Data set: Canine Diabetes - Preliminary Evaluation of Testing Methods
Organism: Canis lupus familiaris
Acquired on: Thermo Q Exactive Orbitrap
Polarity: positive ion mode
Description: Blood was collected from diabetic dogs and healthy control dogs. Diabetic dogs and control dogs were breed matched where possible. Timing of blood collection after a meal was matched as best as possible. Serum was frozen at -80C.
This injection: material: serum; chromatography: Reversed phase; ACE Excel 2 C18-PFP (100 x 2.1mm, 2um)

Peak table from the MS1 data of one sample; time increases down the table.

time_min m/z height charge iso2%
1.11 319.1166 3.2e5 - -
1.11 273.1111 2.3e5 - -
1.11 259.1645 2.0e5 - -
1.11 73.0884 1.6e5 - -
1.11 220.0488 1.6e5 - -
1.12 101.0597 9.7e5 - -
1.12 148.0961 6.9e5 - -
1.12 162.0500 5.0e5 - -
1.12 170.9695 1.6e5 - -
1.12 73.0777 2.2e5 - -
1.12 146.0921 1.8e5 - -
1.12 216.0972 1.6e5 - -
1.12 139.0752 1.8e5 - -
1.12 239.0995 2.3e5 - -
1.12 100.5151 1.8e5 - -
1.12 88.0869 1.7e5 - -
1.12 110.0086 1.6e5 - -
1.13 205.0016 2.9e5 - -
1.13 168.0763 2.1e5 - -
1.13 143.0315 1.8e5 - -
1.13 109.5206 6.2e5 - -
1.13 231.0969 6.1e5 1 -
1.13 321.1145 2.2e5 - -
1.13 159.0757 2.0e5 - -
1.13 118.5254 3.1e5 - -
1.13 255.0965 2.0e5 - -
1.13 121.0276 1.8e5 - -
1.13 134.9866 1.7e5 - -
1.13 195.0871 1.7e5 - -
1.14 182.0782 1.7e5 - -
1.14 130.0498 5.7e5 1 -
1.14 206.0840 4.7e5 1 -
1.15 129.1019 6.5e5 - -
1.15 99.0032 2.2e5 - -
1.15 126.0662 1.6e5 - -
1.16 128.0816 5.2e5 - -
1.16 104.0705 6.4e5 1 -
1.16 126.0521 2.5e5 - -
1.17 198.0868 1.6e5 - -
1.17 124.5257 3.1e5 - -
1.18 133.0494 7.2e5 1 -
1.18 176.1026 5.6e5 - -
1.18 179.0126 2.2e5 - -
1.18 140.0232 1.9e5 - -
1.18 151.0598 1.3e6 1 -
1.18 168.0863 2.7e5 - -
1.18 149.0281 1.6e5 - -
1.18 188.0913 1.9e5 - -
1.19 146.0810 8.6e5 1 -
1.19 140.0317 6.7e5 - -
1.19 100.0392 3.3e5 - -
1.19 194.0478 2.3e5 - -
1.19 159.0135 2.2e5 - -
1.19 220.9963 1.6e5 - -
1.19 203.1133 7.6e5 1 -
1.19 153.0135 7.3e5 - -
1.19 128.9857 5.7e5 - -
1.19 131.0273 3.9e5 - -
1.19 219.0169 3.8e5 - -
1.19 190.9632 3.7e5 - -
1.19 265.0224 3.3e5 - -
1.19 76.0393 3.3e5 - -
1.19 219.1333 2.7e5 - -
1.19 201.0065 2.6e5 - -
1.19 251.0333 2.3e5 - -
1.19 171.0241 2.0e5 - -
1.19 162.0757 2.0e5 - -
1.19 174.0757 1.2e6 1 -
1.19 205.1178 8.9e5 1 -
1.19 74.0235 8.3e5 - -
1.19 170.0784 7.4e5 - -
1.19 110.0123 7.2e5 - -
1.19 255.1080 6.9e5 1 -
1.19 119.5192 4.4e5 - -
1.19 117.0249 2.6e5 - -
1.19 110.9752 2.5e5 - -
1.19 128.5246 2.0e5 - -
1.19 116.5283 1.8e5 - -
1.19 74.0015 1.5e5 - -
1.20 187.1073 7.8e5 1 -
1.20 112.5257 4.9e5 - -
1.20 265.0844 3.1e5 - -
1.20 181.0082 2.5e5 - -
1.20 97.9913 2.2e5 - -
1.20 176.0914 1.8e5 - -
1.20 230.9819 1.6e5 - -
1.20 315.0180 9.1e5 1 8
1.20 152.0016 8.2e5 1 -
1.20 146.9962 6.2e5 - -
1.20 155.0282 5.3e5 2 -
1.20 165.0067 5.1e5 - -
1.20 85.5096 3.4e5 - -
1.20 178.1182 3.2e5 - -
1.20 177.0241 2.9e5 - -
1.20 275.0079 2.8e5 - -
1.20 226.0374 2.4e5 - -
1.20 149.0812 2.4e5 - -
1.20 144.9919 1.8e5 - -
1.21 188.0226 1.3e6 1 -
1.21 176.0294 8.5e5 1 -
